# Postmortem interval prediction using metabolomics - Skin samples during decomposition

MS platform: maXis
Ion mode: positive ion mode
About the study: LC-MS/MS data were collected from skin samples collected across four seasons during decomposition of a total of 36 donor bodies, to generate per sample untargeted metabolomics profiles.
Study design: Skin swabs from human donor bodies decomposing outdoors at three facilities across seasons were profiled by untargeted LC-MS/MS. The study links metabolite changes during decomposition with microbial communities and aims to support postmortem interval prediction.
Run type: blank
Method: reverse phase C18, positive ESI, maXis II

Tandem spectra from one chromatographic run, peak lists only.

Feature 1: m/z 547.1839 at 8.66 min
strong (>30%): 337.100 233.077 338.106 305.142
medium (5-30%): 337.059 339.133 366.146 381.126 323.154 381.302 231.098 293.209 282.280 545.351 338.011 323.120 193.018 367.122

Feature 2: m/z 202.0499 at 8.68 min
strong (>30%): 202.050
medium (5-30%): 187.978

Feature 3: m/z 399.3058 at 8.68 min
strong (>30%): 337.105 225.001 200.953 233.230 338.324 265.069 338.061 338.099
medium (5-30%): 275.849 338.129 397.290

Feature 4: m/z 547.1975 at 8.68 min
strong (>30%): 337.108 338.096
medium (5-30%): 229.195 345.916 305.134 194.027 233.081 323.141 338.130 519.243 371.760
weak (<5%): 339.103 318.777 332.948 528.941

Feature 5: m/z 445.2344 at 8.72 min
strong (>30%): 445.239 443.312
medium (5-30%): 389.150 315.056 315.099 149.042 259.029 179.072 234.049 321.184 162.905

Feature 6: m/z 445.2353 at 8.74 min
strong (>30%): 445.229
medium (5-30%): 389.168 443.323 443.369 443.294 372.143 259.036 179.060 361.031 184.067 440.304 371.152 233.079 440.246 438.491 162.143 259.012 443.457

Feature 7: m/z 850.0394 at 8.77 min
strong (>30%): 807.998 337.108 365.139 365.107 809.018 372.110 850.043 128.072 655.972
medium (5-30%): 321.933 371.103 536.458 646.606 157.097 206.193 516.323 535.396 695.975

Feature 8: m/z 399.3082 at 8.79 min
strong (>30%): 399.309
medium (5-30%): 337.050 352.066 165.097 379.306 259.098 338.044 397.339 337.109

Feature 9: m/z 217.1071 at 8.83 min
strong (>30%): 217.109
medium (5-30%): 80.950 105.032

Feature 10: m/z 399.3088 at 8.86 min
strong (>30%): 337.115 199.150 98.989 337.054 207.214 377.820
medium (5-30%): 338.112 338.301 397.249

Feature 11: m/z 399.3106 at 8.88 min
strong (>30%): 399.307
medium (5-30%): 337.107 307.175 335.207 338.024 353.670 243.878 397.331 261.112 397.217
weak (<5%): 337.065 115.956 134.920 259.891 259.270 259.713

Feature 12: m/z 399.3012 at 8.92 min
strong (>30%): 233.080 204.111 340.119 217.077 337.117 338.093
medium (5-30%): 337.034 396.992 380.320 337.083 290.783 371.134

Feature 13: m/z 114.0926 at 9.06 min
strong (>30%): 114.093
medium (5-30%): 113.994 114.029 113.070

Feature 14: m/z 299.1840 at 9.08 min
strong (>30%): 299.185
medium (5-30%): 297.108 253.176 258.269 257.264 123.926

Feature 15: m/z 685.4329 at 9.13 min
strong (>30%): 685.425
medium (5-30%): 365.138 337.113 341.051 366.136 445.239 665.433 311.277 331.206 367.143 682.569 158.128 384.108 339.109 672.398 666.457 286.015 395.388

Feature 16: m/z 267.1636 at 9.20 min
strong (>30%): 267.162
medium (5-30%): 249.164 265.111 209.095 250.157 173.096 148.961

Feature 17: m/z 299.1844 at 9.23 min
strong (>30%): 299.182
medium (5-30%): 113.097 163.070 280.194 271.210
weak (<5%): 137.916

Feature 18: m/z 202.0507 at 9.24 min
strong (>30%): 202.051
medium (5-30%): 179.954 114.011 157.821
weak (<5%): 182.044

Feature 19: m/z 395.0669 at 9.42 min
strong (>30%): 337.106
medium (5-30%): 338.111 377.312 393.228 377.264 127.148 377.228 337.027 393.259 325.260 393.100

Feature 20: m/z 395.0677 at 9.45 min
strong (>30%): 337.107
medium (5-30%): 175.030 337.062 377.296 195.074 151.138 90.952 337.018 361.232 393.272 338.073 369.156 245.237 145.113

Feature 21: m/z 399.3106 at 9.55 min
strong (>30%): 234.087 352.810 299.136 277.254 397.177 335.038 303.287 180.862
medium (5-30%): 331.032

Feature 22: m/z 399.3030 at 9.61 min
strong (>30%): 337.114 191.877 323.183 190.897 181.057 369.199 217.172 337.089

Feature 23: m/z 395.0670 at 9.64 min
strong (>30%): 337.106 337.073
medium (5-30%): 209.100 378.321 377.326 195.123 131.062 340.092 376.283 195.098 338.102 377.249 236.920 339.377

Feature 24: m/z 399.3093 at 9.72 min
strong (>30%): 399.308
medium (5-30%): 337.105 397.285 339.094 397.012
weak (<5%): 285.990

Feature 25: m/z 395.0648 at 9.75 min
strong (>30%): 337.107
medium (5-30%): 337.034 125.134 195.125 116.973 338.077

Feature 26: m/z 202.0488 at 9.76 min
strong (>30%): 202.045
medium (5-30%): 87.030

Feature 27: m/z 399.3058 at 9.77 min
strong (>30%): 399.310 337.102 95.028
medium (5-30%): 173.004 338.102 251.167 397.291 300.123 199.086 339.160 177.003 268.990 395.710

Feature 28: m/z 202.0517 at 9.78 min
strong (>30%): 182.051 179.597

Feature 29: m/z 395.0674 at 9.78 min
strong (>30%): 337.111
medium (5-30%): 377.344 176.816 213.067 241.193 337.057 377.291 338.082 378.287
weak (<5%): 197.199

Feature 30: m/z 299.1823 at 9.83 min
strong (>30%): 299.183
medium (5-30%): 279.200 211.127 166.098 297.162 254.148 233.078

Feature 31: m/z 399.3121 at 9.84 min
strong (>30%): 338.098 339.098 252.888 354.983 233.014 351.173 337.097 341.215

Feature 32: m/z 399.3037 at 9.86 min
strong (>30%): 399.307
medium (5-30%): 337.099 337.125 101.082 338.115 342.090 163.026 249.112 183.125 284.795 190.897
weak (<5%): 215.064 338.057

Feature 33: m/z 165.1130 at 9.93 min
strong (>30%): 148.087 124.082 147.092
medium (5-30%): 125.090 163.174

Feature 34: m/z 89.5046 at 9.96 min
strong (>30%): 87.005
medium (5-30%): 88.004 77.997 79.920 81.932

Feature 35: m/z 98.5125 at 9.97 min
strong (>30%): 98.513
medium (5-30%): 86.997

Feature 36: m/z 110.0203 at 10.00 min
strong (>30%): 87.004 99.013
medium (5-30%): 98.011 99.949 96.007 90.943 86.008 88.005 110.020 90.006 77.997 100.012 100.917
weak (<5%): 98.986 106.017 79.000 98.971 106.995
